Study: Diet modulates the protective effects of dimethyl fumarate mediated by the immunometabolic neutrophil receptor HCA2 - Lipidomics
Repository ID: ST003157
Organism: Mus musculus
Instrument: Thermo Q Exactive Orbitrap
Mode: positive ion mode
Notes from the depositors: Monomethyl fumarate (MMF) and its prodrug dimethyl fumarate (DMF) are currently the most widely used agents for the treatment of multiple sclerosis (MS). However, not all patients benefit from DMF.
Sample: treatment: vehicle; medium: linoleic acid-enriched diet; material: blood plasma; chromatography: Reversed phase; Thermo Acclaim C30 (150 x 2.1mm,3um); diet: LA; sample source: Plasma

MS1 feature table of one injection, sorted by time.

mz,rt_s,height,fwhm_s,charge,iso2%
959.308,383,5.8e5,27,3,-
1159.686,383,5.3e5,10,1,33
1143.712,383,4.6e5,10,1,35
852.554,383,4.5e5,16,1,-
521.457,383,4.1e5,16,1,-
914.945,383,3.8e5,40,3,-
1558.847,383,3.7e5,10,1,37
1536.864,383,3.6e5,10,1,-
597.413,383,2.6e5,12,-,-
1553.891,383,2.3e5,10,1,-
579.459,385,5.2e5,28,1,-
1358.781,385,5.1e5,10,1,29
601.442,385,3.2e5,28,1,-
1380.762,385,2.7e5,10,1,-
691.539,388,2.9e6,11,1,-
752.523,388,2.4e6,15,1,-
914.610,388,7.3e5,39,1,-
713.521,388,7.3e5,11,1,-
803.599,388,6.4e5,16,-,-
571.472,388,5.9e5,10,1,-
929.957,388,4.4e5,30,3,-
774.508,388,4.1e5,15,1,-
848.528,388,2.8e5,8,-,-
618.476,388,2.6e5,16,-,-
856.513,390,9.2e5,12,1,-
847.690,390,3.2e5,10,1,-
626.216,390,3.1e5,10,1,36
853.485,390,2.3e5,10,-,-
722.533,391,2.3e6,28,-,-
576.466,391,1.9e6,12,1,7
620.430,391,1.1e6,12,1,-
598.448,391,7.5e5,12,1,-
690.507,391,5.7e5,14,1,-
558.455,391,4.0e5,9,1,-
744.516,391,4.0e5,9,-,-
884.590,391,3.9e5,45,3,-
687.544,391,3.1e5,22,1,-
688.418,391,2.8e5,9,-,-
756.405,391,2.3e5,9,-,-
620.465,391,2.1e5,14,1,-
1059.655,391,2.0e5,9,-,-
592.470,393,9.9e5,14,1,-
913.941,393,6.5e5,67,-,-
899.266,393,5.0e5,46,3,-
843.659,393,2.7e5,12,1,28
915.955,393,2.5e5,20,-,-
855.908,393,2.2e5,45,-,-
732.503,393,2.0e5,14,3,-
935.753,396,5.4e6,10,1,19
439.378,396,1.1e6,10,1,-
495.345,396,7.9e5,10,-,-
547.358,396,3.7e5,12,1,-
636.497,396,3.2e5,19,1,-
720.518,396,2.7e5,31,-,-
850.537,396,2.4e5,32,1,-
829.487,396,2.1e5,12,1,-
594.450,397,2.4e6,14,1,8
712.534,397,1.5e6,11,1,8
447.345,397,9.1e5,23,1,-
829.558,397,8.7e5,17,-,-
802.538,397,7.1e5,29,-,-
690.552,397,4.9e5,11,-,-
616.432,397,4.6e5,14,1,-
547.472,397,4.5e5,12,1,-
756.521,397,3.5e5,8,-,-
567.438,397,3.2e5,14,1,-
869.914,397,3.0e5,49,3,-
510.488,397,2.8e5,11,-,-
562.483,397,2.1e5,14,1,-
824.525,397,2.0e5,14,1,-
717.555,399,2.7e6,12,1,-
739.537,399,6.0e5,11,-,-
818.591,399,4.9e5,14,1,-
620.492,401,8.8e5,10,1,-
602.482,401,2.7e5,10,-,-
642.474,401,2.6e5,10,1,-
566.455,403,1.4e6,16,1,7
1261.764,403,1.1e6,11,1,23
1283.746,403,6.1e5,11,1,32
588.436,403,2.5e5,16,1,-
878.570,405,4.7e6,13,1,17
469.329,405,7.2e5,11,1,-
844.606,405,4.0e5,13,1,16
900.552,407,7.2e5,15,1,-
647.504,407,5.1e5,18,1,-
876.477,407,3.8e5,10,1,-
505.386,407,3.4e5,12,-,-
898.458,407,2.7e5,13,-,-
693.528,407,2.6e5,12,-,-
821.897,407,2.2e5,19,-,-
832.512,408,1.7e6,13,1,-
854.494,408,4.7e5,10,1,-
599.428,408,4.0e5,11,-,-
728.522,413,8.7e6,22,1,-
765.512,413,3.8e6,13,1,9
901.486,413,6.8e5,10,1,-
755.487,413,5.9e5,10,-,-
469.364,413,5.1e5,10,-,-
806.886,413,4.9e5,15,1,-
969.474,413,4.4e5,10,-,-
